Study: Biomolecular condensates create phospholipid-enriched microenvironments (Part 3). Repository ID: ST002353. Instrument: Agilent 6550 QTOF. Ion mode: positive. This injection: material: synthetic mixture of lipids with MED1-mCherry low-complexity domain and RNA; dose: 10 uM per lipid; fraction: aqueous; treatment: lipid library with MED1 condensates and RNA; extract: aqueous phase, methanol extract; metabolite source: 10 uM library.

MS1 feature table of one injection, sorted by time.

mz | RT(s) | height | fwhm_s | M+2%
410.999 | 1546 | 2.3e3 | 11 | -
385.131 | 1548 | 4.5e3 | 29 | -
681.124 | 1548 | 4.5e3 | 14 | -
462.115 | 1548 | 3.6e3 | 14 | -
231.098 | 1548 | 2.9e3 | 10 | -
373.177 | 1548 | 2.7e3 | 9 | -
347.297 | 1548 | 3.8e3 | 26 | -
151.076 | 1548 | 3.2e3 | 11 | -
673.157 | 1548 | 3.0e3 | 8 | -
314.200 | 1548 | 2.7e3 | 10 | -
646.129 | 1548 | 2.3e3 | 10 | -
324.271 | 1548 | 2.3e3 | 10 | -
381.237 | 1550 | 1.9e4 | 56 | -
192.107 | 1550 | 3.7e3 | 20 | -
231.136 | 1550 | 3.0e3 | 18 | -
183.173 | 1550 | 2.3e3 | 5 | -
317.206 | 1550 | 2.2e3 | 19 | -
187.070 | 1550 | 1.7e4 | 16 | -
367.050 | 1550 | 1.1e4 | 19 | -
363.320 | 1550 | 4.9e3 | 29 | -
401.209 | 1550 | 4.7e3 | 20 | -
300.168 | 1550 | 4.5e3 | 9 | -
357.203 | 1550 | 3.9e3 | 25 | -
173.116 | 1550 | 3.9e3 | 16 | -
165.126 | 1550 | 3.2e3 | 18 | -
355.255 | 1550 | 2.7e3 | 9 | -
73.074 | 1550 | 2.6e3 | 10 | -
196.103 | 1550 | 2.5e3 | 7 | -
341.311 | 1550 | 2.3e3 | 14 | -
397.232 | 1550 | 2.3e3 | 11 | -
367.256 | 1551 | 1.4e4 | 76 | -
171.101 | 1551 | 9.8e3 | 53 | -
339.227 | 1551 | 7.7e3 | 19 | -
715.489 | 1551 | 5.8e3 | 34 | -
309.285 | 1551 | 5.7e3 | 17 | -
313.245 | 1551 | 4.9e3 | 34 | -
319.159 | 1551 | 3.8e3 | 11 | -
157.121 | 1551 | 3.8e3 | 19 | -
205.117 | 1551 | 3.7e3 | 14 | -
199.132 | 1551 | 3.0e3 | 22 | -
178.091 | 1551 | 2.9e3 | 19 | -
147.066 | 1551 | 2.5e3 | 15 | -
189.125 | 1551 | 2.5e3 | 6 | -
353.034 | 1552 | 1.6e4 | 20 | -
201.086 | 1552 | 1.4e4 | 14 | -
327.213 | 1552 | 1.1e4 | 6 | -
155.105 | 1552 | 8.8e3 | 46 | -
130.096 | 1552 | 5.2e3 | 14 | -
247.093 | 1552 | 3.2e3 | 12 | -
168.139 | 1552 | 2.7e3 | 6 | -
461.357 | 1553 | 1.8e4 | 118 | -
337.211 | 1553 | 1.5e4 | 27 | -
149.128 | 1553 | 1.3e4 | 11 | -
173.089 | 1553 | 9.7e3 | 25 | -
683.082 | 1553 | 6.0e3 | 12 | -
390.990 | 1553 | 5.2e3 | 11 | -
697.097 | 1553 | 4.4e3 | 12 | -
129.061 | 1553 | 4.0e3 | 21 | -
359.083 | 1554 | 4.7e4 | 16 | 10
184.144 | 1554 | 3.8e4 | 9 | -
198.159 | 1554 | 2.9e4 | 11 | -
143.115 | 1554 | 1.2e4 | 14 | -
129.100 | 1554 | 9.6e3 | 18 | -
225.051 | 1554 | 8.5e3 | 12 | -
349.306 | 1554 | 6.9e3 | 24 | -
255.180 | 1554 | 6.6e3 | 8 | -
261.158 | 1554 | 6.4e3 | 11 | -
923.013 | 1554 | 5.0e3 | 34 | -
349.139 | 1555 | 4.8e4 | 22 | -
331.129 | 1555 | 4.7e4 | 10 | -
178.122 | 1555 | 3.2e4 | 5 | -
369.009 | 1555 | 3.0e4 | 5 | -
192.137 | 1555 | 2.7e4 | 5 | -
130.158 | 1555 | 2.6e4 | 5 | -
176.139 | 1555 | 2.5e4 | 16 | -
383.024 | 1555 | 2.4e4 | 5 | -
263.104 | 1555 | 2.2e4 | 18 | -
206.140 | 1555 | 1.9e4 | 6 | -
38.961 | 1555 | 1.7e4 | 9 | -
125.107 | 1555 | 1.6e4 | 4 | -
136.939 | 1555 | 1.6e4 | 4 | -
156.077 | 1555 | 1.5e4 | 4 | -
207.132 | 1555 | 1.1e4 | 26 | -
406.965 | 1555 | 9.7e3 | 4 | -
242.283 | 1555 | 9.2e3 | 7 | -
97.074 | 1555 | 8.7e3 | 6 | -
317.127 | 1555 | 8.7e3 | 16 | -
289.193 | 1555 | 7.2e3 | 14 | -
411.285 | 1555 | 6.7e3 | 30 | -
196.143 | 1555 | 6.3e3 | 7 | -
371.008 | 1555 | 5.8e3 | 6 | -
699.057 | 1555 | 5.8e3 | 6 | -
119.118 | 1555 | 5.7e3 | 5 | -
273.048 | 1555 | 5.7e3 | 6 | -
383.965 | 1555 | 5.3e3 | 6 | -
385.024 | 1555 | 4.5e3 | 5 | -
425.298 | 1555 | 3.8e3 | 32 | -
86.095 | 1556 | 4.8e4 | 4 | -
330.226 | 1556 | 4.0e4 | 4 | -
88.111 | 1556 | 3.8e4 | 5 | -
